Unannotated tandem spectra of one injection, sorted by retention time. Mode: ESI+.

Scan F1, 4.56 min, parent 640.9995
big peaks [> 25 %]:
602.0025	603.0459	641.0070	637.9986	419.2006	229.1511	464.6846	366.2386	562.0211	316.8554	323.1349	352.9157	558.2223	245.0038

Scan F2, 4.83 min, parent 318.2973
big peaks [> 25 %]:
318.2969	132.0980	150.1091
mid-size peaks [5–25 %]:
274.2665	256.2598	181.1293	132.1269	275.2816	151.1144	212.8641
small peaks [≤ 5 %]:
259.1026	257.0504	244.9932	278.1480

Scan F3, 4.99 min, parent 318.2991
big peaks [> 25 %]:
256.2621	318.2962
mid-size peaks [5–25 %]:
300.2822	257.2890	143.0404	180.0461	123.0093	299.1355	214.9252	228.2320	257.2559	255.9031	254.7828	258.2644

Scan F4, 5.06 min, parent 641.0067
big peaks [> 25 %]:
602.0153	506.0570	488.9484	321.9845	391.0985	415.2453	603.0341	496.9783
mid-size peaks [5–25 %]:
409.1474	209.1131	430.0769	532.1310	409.9369	543.1938

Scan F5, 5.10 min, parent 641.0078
big peaks [> 25 %]:
602.0399	601.9786	596.9874	473.1816	511.7958	510.9677	179.0232	475.9926	388.1777	335.9790	173.0924	386.7650	561.5217	359.2094

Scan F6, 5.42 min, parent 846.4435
big peaks [> 25 %]:
437.1967	119.0861
mid-size peaks [5–25 %]:
135.0844	415.2192	416.2256	281.1457	147.0739	368.1447	560.9603	111.0578	667.0147
small peaks [≤ 5 %]:
438.1880	378.7701	167.0083

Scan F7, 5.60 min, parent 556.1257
big peaks [> 25 %]:
447.1707	429.1677	429.1422
mid-size peaks [5–25 %]:
496.2314	140.0577	172.9539	465.1942	540.0068	493.0928	497.2461	435.1561	358.0519	448.1932	481.2043

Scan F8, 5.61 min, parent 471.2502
big peaks [> 25 %]:
431.2187	447.1819	429.1815	311.2587	448.1748
mid-size peaks [5–25 %]:
413.1970	195.0098	146.0021	351.2628	465.1997	432.2229	449.1938	154.9427	469.2075

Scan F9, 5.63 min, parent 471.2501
big peaks [> 25 %]:
431.2104	447.1860
mid-size peaks [5–25 %]:
311.2671	429.1835	413.2010	432.2206	176.9998	351.2514	448.1817	368.3248
small peaks [≤ 5 %]:
195.0060	294.2801	299.2588	448.2225

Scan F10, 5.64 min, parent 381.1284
big peaks [> 25 %]:
259.1343	123.1219	133.9676	248.9826	259.1056	150.8926	136.9169	296.9769	370.8333	133.0417

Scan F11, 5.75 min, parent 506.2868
big peaks [> 25 %]:
291.2310	365.2652	347.2573	292.2344	98.9806
mid-size peaks [5–25 %]:
291.1918	321.2535	371.1520	463.2503	309.2485	269.0410	165.1241	303.2204	293.2307

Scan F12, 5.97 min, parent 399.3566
big peaks [> 25 %]:
296.2872	297.2885
mid-size peaks [5–25 %]:
297.3267
small peaks [≤ 5 %]:
118.0535	239.2092	379.2819

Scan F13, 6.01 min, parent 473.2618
big peaks [> 25 %]:
433.2332	313.2672
mid-size peaks [5–25 %]:
449.2035	415.2342	434.2427	415.2052	434.2055	350.0603	433.4032	453.0644	313.3379	177.9965	431.2160	452.1677

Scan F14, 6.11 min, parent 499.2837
big peaks [> 25 %]:
459.2467	475.2125	339.2869
mid-size peaks [5–25 %]:
441.2354	457.2094	195.0023	476.2238	458.2074	308.9362	477.2151	361.2723	379.2631	339.2328	340.2928

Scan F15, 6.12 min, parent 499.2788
big peaks [> 25 %]:
459.2556	475.2217
mid-size peaks [5–25 %]:
441.2438	339.2916	476.2122	493.2322	419.1858	97.1089	457.2080	340.2946
small peaks [≤ 5 %]:
346.9593	357.0735	477.2029	462.2622

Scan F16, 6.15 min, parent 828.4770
big peaks [> 25 %]:
459.2468	502.2850	503.2679
mid-size peaks [5–25 %]:
441.2503	460.2576	169.9473	272.1644	622.0399	136.0516	339.3150	371.1678	372.1721	777.2463	379.2828

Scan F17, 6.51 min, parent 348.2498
big peaks [> 25 %]:
120.0824	166.0892
mid-size peaks [5–25 %]:
121.0844	120.1101	103.0537	339.1891	306.8750	222.8583	200.1939	131.0551
small peaks [≤ 5 %]:
256.9721	302.2029

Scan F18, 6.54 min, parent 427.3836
big peaks [> 25 %]:
324.3268	324.2868	325.3270
mid-size peaks [5–25 %]:
169.0259	313.2680	392.1828	324.4019	350.8503	254.9387	278.0671	112.9976	201.1194	383.1684	151.1466

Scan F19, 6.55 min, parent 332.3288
big peaks [> 25 %]:
240.2662	332.3314
mid-size peaks [5–25 %]:
241.2705	159.8037	239.1123	330.3421	254.8722	210.8333

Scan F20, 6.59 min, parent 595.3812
big peaks [> 25 %]:
595.3885
mid-size peaks [5–25 %]:
466.2646	213.0211	397.1794	525.0417	245.9413	385.1428	531.1774	578.3369	318.9012	546.1191	385.1889	126.1392	567.0870

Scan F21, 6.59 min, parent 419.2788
big peaks [> 25 %]:
419.2802
mid-size peaks [5–25 %]:
415.2065	337.2042	171.0625	417.1837	354.1572	331.2243	332.9893	204.9714	262.0664	379.1475	377.0733	339.1806
small peaks [≤ 5 %]:
416.1837

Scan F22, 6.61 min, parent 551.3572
big peaks [> 25 %]:
551.3558
mid-size peaks [5–25 %]:
139.0727	210.1152
small peaks [≤ 5 %]:
422.3059	290.8060	171.0503	100.9499	465.1548	179.0548	526.2621	385.1891	475.2207	199.0747	251.1315

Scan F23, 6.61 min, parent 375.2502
big peaks [> 25 %]:
228.9646	249.1769	205.0503	176.9377	249.1097	222.8849	215.1068	212.1228	167.0771	291.2365	309.1485	280.0142	354.7635

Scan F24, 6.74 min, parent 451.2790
big peaks [> 25 %]:
169.0242	339.2866	112.9996	340.2924
mid-size peaks [5–25 %]:
311.2664	107.0873	313.2718	199.0422	107.0322	95.0816	163.1498	109.0925	125.0649	265.2540

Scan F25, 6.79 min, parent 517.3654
big peaks [> 25 %]:
517.3714
mid-size peaks [5–25 %]:
385.8140	355.2114	514.2456	315.1925	355.1760	515.3172	369.1031	186.8237	398.1888	475.2078	433.3767	281.1824	380.2146

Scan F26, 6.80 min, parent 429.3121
big peaks [> 25 %]:
429.3185
mid-size peaks [5–25 %]:
169.0304	249.0999	178.8907	279.1748	157.0021	324.2984	371.1741	381.1639	226.9267	347.1959	326.8995
small peaks [≤ 5 %]:
156.9494	362.2692

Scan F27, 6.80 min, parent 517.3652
big peaks [> 25 %]:
517.3657
mid-size peaks [5–25 %]:
271.9789	266.0777	357.1174	416.1441	264.8807	276.1396	341.2167	348.2455	136.0543	405.2754	390.2166	176.0667	495.9482

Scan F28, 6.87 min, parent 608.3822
big peaks [> 25 %]:
467.3744
mid-size peaks [5–25 %]:
282.2758	468.3362	547.1075	155.1135	500.9766	229.1388	367.2129	605.4254	423.1414	297.1299	608.3795	343.9863	418.9830

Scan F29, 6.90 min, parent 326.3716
big peaks [> 25 %]:
271.1045	172.1372	96.0418	186.2245	215.1720

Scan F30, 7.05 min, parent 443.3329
big peaks [> 25 %]:
443.3319
mid-size peaks [5–25 %]:
132.0112	202.1033	173.0970	288.1355	340.2360	440.4294	228.9716	441.0103	219.9764	423.2994

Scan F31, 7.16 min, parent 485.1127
big peaks [> 25 %]:
179.0314	224.0815	232.0959	282.0415	310.0496	223.0646	279.9476	227.0656	443.9734	299.0673	225.0570	294.0674	168.0509	303.1342

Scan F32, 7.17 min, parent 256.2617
big peaks [> 25 %]:
136.9269	174.1044	158.1497	213.1992

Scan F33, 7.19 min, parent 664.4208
big peaks [> 25 %]:
622.0367
mid-size peaks [5–25 %]:
195.0052	523.3947	125.0955	519.2784	157.1234	112.0368	629.2285	485.0886	524.3984	203.1301	623.0074	522.4122	153.0888

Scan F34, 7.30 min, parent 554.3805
big peaks [> 25 %]:
123.1117	175.9555	203.1059	340.2728	402.9540	427.2860	331.2148	175.1189	345.1933	551.2275	144.9413	245.1250	307.1150	355.0730

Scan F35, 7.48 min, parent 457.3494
big peaks [> 25 %]:
457.3431
mid-size peaks [5–25 %]:
274.1498	265.8757	423.1778	343.2128	315.9517	397.3183
small peaks [≤ 5 %]:
287.9424	297.2076	294.1702

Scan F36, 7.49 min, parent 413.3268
big peaks [> 25 %]:
413.3210
mid-size peaks [5–25 %]:
411.2110	313.7928	155.0304	172.0582	367.1574	326.1752	372.1078	409.1490	388.3055
small peaks [≤ 5 %]:
411.1056

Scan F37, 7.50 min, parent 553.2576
big peaks [> 25 %]:
553.2546
mid-size peaks [5–25 %]:
550.6272	419.1494	271.1244	424.1598	326.2061	444.9817	230.1586	313.0766	450.2048	365.7024

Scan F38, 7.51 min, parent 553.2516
big peaks [> 25 %]:
419.1839	208.1035	225.0437	142.1622	359.1674	298.3548	463.2319	319.2632	327.9692	198.9738	358.2140	355.0757
mid-size peaks [5–25 %]:
490.8938

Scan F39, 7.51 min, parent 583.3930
big peaks [> 25 %]:
583.3962
mid-size peaks [5–25 %]:
261.2530	558.0153	314.1723	551.3190	411.2714	412.2069	466.3520	184.0744	524.2742	522.3531	336.9586	525.2684	470.3606

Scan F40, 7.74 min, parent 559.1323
big peaks [> 25 %]:
559.1306
mid-size peaks [5–25 %]:
227.1402	268.0040	300.0393	381.2499	301.2385	458.4376	357.0649	361.1891	381.9125	343.0037	300.0635	269.0068	242.8447

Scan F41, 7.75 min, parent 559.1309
big peaks [> 25 %]:
559.1252
mid-size peaks [5–25 %]:
224.0547	357.0665	223.0690	226.0379	225.0560	415.0366	287.0117	374.1088	205.0178	287.9623	355.0576	373.0902	371.0959

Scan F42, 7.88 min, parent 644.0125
big peaks [> 25 %]:
641.4482	641.9370	642.4615
mid-size peaks [5–25 %]:
149.1543	409.1721	154.9997	331.2019	503.3163	531.3041	198.8584	558.0383	409.8350	242.8500	512.1497

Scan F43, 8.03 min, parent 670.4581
big peaks [> 25 %]:
670.4512	623.0356	224.8887	186.0996	209.1106	233.1759	365.0137	504.2524
mid-size peaks [5–25 %]:
622.0365	540.0088	192.0791	457.9390	260.8234	431.3465

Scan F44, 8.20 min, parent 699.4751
big peaks [> 25 %]:
699.4692
mid-size peaks [5–25 %]:
160.9744	236.9190	234.8920	595.6960	200.0011	341.1906	134.9645	561.4611	448.3275	332.0953	665.8968	694.8309	394.0812

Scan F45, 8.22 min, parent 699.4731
big peaks [> 25 %]:
510.8264	211.1412	193.9475	679.4336	196.0111	206.8832	284.8453	186.1201	456.8705	342.7884	300.8048	656.9821	538.1975	342.7535

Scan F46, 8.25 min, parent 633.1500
big peaks [> 25 %]:
633.1438	493.4318
mid-size peaks [5–25 %]:
223.0633	357.0511	227.0441	311.2505	358.0733	149.0470	225.0351	183.1734	494.4380	286.0131	355.0599	141.1315

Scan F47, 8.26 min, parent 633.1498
big peaks [> 25 %]:
633.1560	494.4287	493.4295
mid-size peaks [5–25 %]:
355.0654	206.9424	356.0635	518.1883	149.0864	373.0041	109.1059	249.0674	123.1129	211.1805	379.2142

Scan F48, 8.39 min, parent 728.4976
big peaks [> 25 %]:
728.5052
mid-size peaks [5–25 %]:
164.0250	711.0374	438.1909	680.4383	564.3625	190.8962	295.0990	284.8399	184.8878	327.2408	284.8059	491.0023	368.7475

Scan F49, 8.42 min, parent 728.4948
big peaks [> 25 %]:
685.4408	393.2965	496.2807	612.6436	659.1396	341.1749	539.0082	296.1612	447.2829	252.8858	140.9673	413.1374	342.7761	540.2837

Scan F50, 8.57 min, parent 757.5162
big peaks [> 25 %]:
757.5109
mid-size peaks [5–25 %]:
553.0166	242.8386	375.9847	405.3663	739.4299	263.0507	584.4294	617.3322	217.1373	716.2836	400.7242	440.2378	754.0504

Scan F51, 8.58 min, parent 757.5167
big peaks [> 25 %]:
757.5110
mid-size peaks [5–25 %]:
584.4462	173.0810	419.2889	190.9061	441.2607	604.4806	617.5633	423.0949	521.3958	487.3507	583.4149	671.4589	184.0678

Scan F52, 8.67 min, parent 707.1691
big peaks [> 25 %]:
707.1708
mid-size peaks [5–25 %]:
284.8098	361.0297	359.0322	195.0152	341.0195	343.1657	287.0096	299.0675	695.7971	539.9360	411.2041	285.0355	190.9025

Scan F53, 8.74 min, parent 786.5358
big peaks [> 25 %]:
786.5464	284.8198
mid-size peaks [5–25 %]:
233.1765	344.7625	410.7541	273.1857	305.2224	175.1273	506.6666	223.0993	162.9080	423.1199	432.1206	159.9654

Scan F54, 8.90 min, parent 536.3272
big peaks [> 25 %]:
309.1052	253.0417	365.1689	282.2793
mid-size peaks [5–25 %]:
105.0733	363.7887	310.1148	421.2399	269.0194	412.9152	300.2578	453.7916	327.1178	367.1580

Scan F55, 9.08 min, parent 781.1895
big peaks [> 25 %]:
781.1887
mid-size peaks [5–25 %]:
357.0717	282.0582	356.0776
small peaks [≤ 5 %]:
287.0012	429.0862	355.0720	225.0743	283.0243	225.0378	286.0043	304.9708	358.0665	505.0901

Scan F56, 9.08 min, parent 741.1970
big peaks [> 25 %]:
299.0607	281.0508	359.0312	341.0200	355.0685	221.0870	225.0452	415.0403	147.0669	167.0578	300.0613	149.0467	344.9729
mid-size peaks [5–25 %]:
239.0913

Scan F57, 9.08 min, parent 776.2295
big peaks [> 25 %]:
355.0681	299.0635	429.0883	223.0599	359.0299
mid-size peaks [5–25 %]:
285.0082	356.0596	357.0697	371.1054	341.0157	225.0457	342.0121	266.9947	167.0508

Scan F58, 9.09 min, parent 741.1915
big peaks [> 25 %]:
299.0571	281.0490	359.0132	355.0663	341.0164	147.0619	415.0323	167.0461	149.0404	225.0418
mid-size peaks [5–25 %]:
239.0846	300.0612	361.0209	360.0222

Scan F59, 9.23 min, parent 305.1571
big peaks [> 25 %]:
305.1591
mid-size peaks [5–25 %]:
167.1045	211.8939	250.0612	303.1534

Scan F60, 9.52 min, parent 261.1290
big peaks [> 25 %]:
216.1217	167.0807	243.8704	192.8866	115.9594

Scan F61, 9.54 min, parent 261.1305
big peaks [> 25 %]:
261.1314
mid-size peaks [5–25 %]:
149.0730	153.0526	180.0537	248.8918	184.0975	178.1310
small peaks [≤ 5 %]:
192.8723

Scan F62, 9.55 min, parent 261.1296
big peaks [> 25 %]:
176.1272	156.0899	211.8842	103.0098	184.0866

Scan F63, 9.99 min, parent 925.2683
big peaks [> 25 %]:
355.0672	356.0622	371.1003	429.0764
mid-size peaks [5–25 %]:
299.0756	359.0070	445.1316	357.0731	359.0391	430.0940	281.0499	282.0508	372.1041	225.0354

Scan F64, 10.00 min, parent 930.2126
big peaks [> 25 %]:
930.2193	355.0665	357.0773	283.0515	223.0597
mid-size peaks [5–25 %]:
356.0651	550.4690	337.0993	237.1346	356.9912	147.0658	285.0227	227.0264	281.0586

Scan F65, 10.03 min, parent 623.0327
big peaks [> 25 %]:
623.0300	540.0070	477.9884	558.0165
mid-size peaks [5–25 %]:
455.9854	393.9712	352.9371	475.9945	457.9895	541.0002	415.9709	331.9581	245.9363	371.9711

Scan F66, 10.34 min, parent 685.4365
big peaks [> 25 %]:
685.4280
small peaks [≤ 5 %]:
181.9478	376.0296	672.7661	254.9819	647.0007	292.0081	429.0894	230.0346	578.1566	603.4500	190.8948	218.0907	573.4691

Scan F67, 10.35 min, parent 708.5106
big peaks [> 25 %]:
495.2659	607.3895	551.3075	552.3498
mid-size peaks [5–25 %]:
664.4612	440.2300	638.0153	168.9714	705.4561	539.0325	227.0106	495.3505	663.4287	115.9606

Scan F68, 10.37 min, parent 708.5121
big peaks [> 25 %]:
551.3282	495.2586	607.3880	608.3851	552.3406
mid-size peaks [5–25 %]:
663.4418	664.4592	609.3994	663.4836	496.2627	106.9665	311.0453	451.2681	604.9794

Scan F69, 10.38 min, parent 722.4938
big peaks [> 25 %]:
685.4365	663.4589
mid-size peaks [5–25 %]:
608.3756	495.2618	551.3226	497.2559	552.3181	132.9864	607.3900	200.9698	163.0816	638.0468	719.4415	197.0078

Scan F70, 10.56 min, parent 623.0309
big peaks [> 25 %]:
477.9838	540.0040	476.0032	393.9650	269.9323	541.0131	395.9608	413.9831	331.9427	455.9752	309.9522	132.9873	351.9760	231.9271

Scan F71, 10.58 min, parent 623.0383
big peaks [> 25 %]:
540.0078	623.0474	413.9807	621.4031	558.0054
mid-size peaks [5–25 %]:
477.9792	419.0034	448.0662	620.3582	540.9800	520.8369	238.9164	413.9471	541.0340

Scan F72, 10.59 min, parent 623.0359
big peaks [> 25 %]:
540.0227	623.0319	289.9502	393.9768	145.0588	184.9582	477.9148	559.0173	125.9905	290.0064	370.9595	477.9828	429.0839	455.9906

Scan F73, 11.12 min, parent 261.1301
big peaks [> 25 %]:
261.1295
mid-size peaks [5–25 %]:
259.1573	259.2052	178.1037	196.9763	115.9702	194.0920	231.8688	220.1246

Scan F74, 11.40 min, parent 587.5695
big peaks [> 25 %]:
299.1870	439.0699	484.4032	195.9930	316.1676	266.1801	447.0889	217.9241	451.1815	116.9667	572.7104	524.0149	309.9889	324.9858

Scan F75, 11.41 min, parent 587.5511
big peaks [> 25 %]:
226.9444	190.9417	289.9294	215.9923	255.0085	449.1773	216.9236	233.0784	585.6483	422.9871	133.9596	245.1529	431.1994	271.8978

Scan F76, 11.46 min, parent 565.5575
big peaks [> 25 %]:
282.2799	310.3132	311.3147	226.9636	327.3401
mid-size peaks [5–25 %]:
563.3769	281.2844	181.0111	565.5567	283.2839	325.0197	309.3254	148.9602	158.9542

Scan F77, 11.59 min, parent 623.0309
big peaks [> 25 %]:
416.9427	621.3462	405.9789	477.9770	539.9897	216.9310	540.0577	415.9646	477.9608	226.9185	475.9778	417.2285	290.9270	559.9642

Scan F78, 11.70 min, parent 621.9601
big peaks [> 25 %]:
477.9889	619.3748	394.9712	558.0167	188.9790	219.9865	311.9548	189.0411	552.9564	540.0806	281.0380	540.0048	539.9758	148.9410

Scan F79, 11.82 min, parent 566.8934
big peaks [> 25 %]:
226.9507
mid-size peaks [5–25 %]:
158.9595	362.9145	323.1449	242.9459	365.9353	314.9774	310.3057	525.9948	298.9227	496.1173	421.3033	206.9805	363.1899

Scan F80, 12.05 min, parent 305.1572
big peaks [> 25 %]:
305.1537
mid-size peaks [5–25 %]:
115.9625	174.0180	158.9626	240.8458	276.0915

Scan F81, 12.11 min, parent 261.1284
big peaks [> 25 %]:
261.1266
small peaks [≤ 5 %]:
187.0832	213.0232	123.0810	227.7991	148.1063	149.9285	134.9967	203.2499

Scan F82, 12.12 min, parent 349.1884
big peaks [> 25 %]:
349.1934
mid-size peaks [5–25 %]:
266.8015	347.1349	223.1461	217.0119
small peaks [≤ 5 %]:
311.1205	306.1733	196.1286

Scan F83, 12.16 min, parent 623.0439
big peaks [> 25 %]:
540.0002	477.9975	455.9741	289.9480	351.9621
mid-size peaks [5–25 %]:
415.9370	415.9780	496.0412	476.0291	414.9702	393.9807	541.0607	291.9391	557.9448

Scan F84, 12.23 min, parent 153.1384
big peaks [> 25 %]:
153.1360
mid-size peaks [5–25 %]:
125.1056	135.0933	96.0817	132.0844	137.0929	136.0935	98.0810	111.0537	123.0859	110.0856
small peaks [≤ 5 %]:
124.0835	109.0785	151.1209

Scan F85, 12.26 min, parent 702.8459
big peaks [> 25 %]:
226.9590	226.9361	158.9705
mid-size peaks [5–25 %]:
498.8765	227.9573	362.9064	430.8882	362.9275	362.9753	428.8723	662.0941	320.8607	216.9911	683.8517

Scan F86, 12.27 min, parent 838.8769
big peaks [> 25 %]:
226.9524
mid-size peaks [5–25 %]:
362.9424	430.9382	430.9070	767.4968	835.5555	158.9619	218.9129	498.8871	770.9421	140.0710	701.6920	227.9545	735.0176

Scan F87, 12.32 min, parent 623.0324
big peaks [> 25 %]:
540.0047	623.0361	477.9944	558.0149	393.9663	413.9707	475.9844
mid-size peaks [5–25 %]:
415.9810	455.9913	541.0149	331.9532	274.9372	289.9446	333.9490

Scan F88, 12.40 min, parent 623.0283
big peaks [> 25 %]:
539.9995	623.0368	477.9955	558.0209
mid-size peaks [5–25 %]:
476.0070	393.9716	351.9540	413.9763	415.9422	331.9518	455.9936	541.0319	415.9864	191.9500

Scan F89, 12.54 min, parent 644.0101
big peaks [> 25 %]:
644.0144	214.9178
mid-size peaks [5–25 %]:
230.8879	135.9090	251.9144	202.9004	258.8379	202.9707	362.8741	503.6103	342.7939	514.7095	190.9688	572.8719

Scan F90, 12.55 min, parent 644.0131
big peaks [> 25 %]:
644.0193
mid-size peaks [5–25 %]:
462.2193	602.0214	505.6127	504.3512	448.7729	578.6045	216.1211	316.8283	318.8741	476.7752	316.3680	490.3235	484.1821

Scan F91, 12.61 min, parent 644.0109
big peaks [> 25 %]:
644.0159
mid-size peaks [5–25 %]:
455.2654	313.6735	441.8268	551.1417	534.7841	547.8498	426.7620	308.9292	259.1407	334.7981	359.8278	230.9058	318.8013

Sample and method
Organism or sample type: Vibrio mediterranei
Acquired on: maXis
Sample: method: C18 reversed phase, ESI positive, maXis Q-TOF; material: bacterial culture; setting: 20 °C; treatment: monoculture
Title: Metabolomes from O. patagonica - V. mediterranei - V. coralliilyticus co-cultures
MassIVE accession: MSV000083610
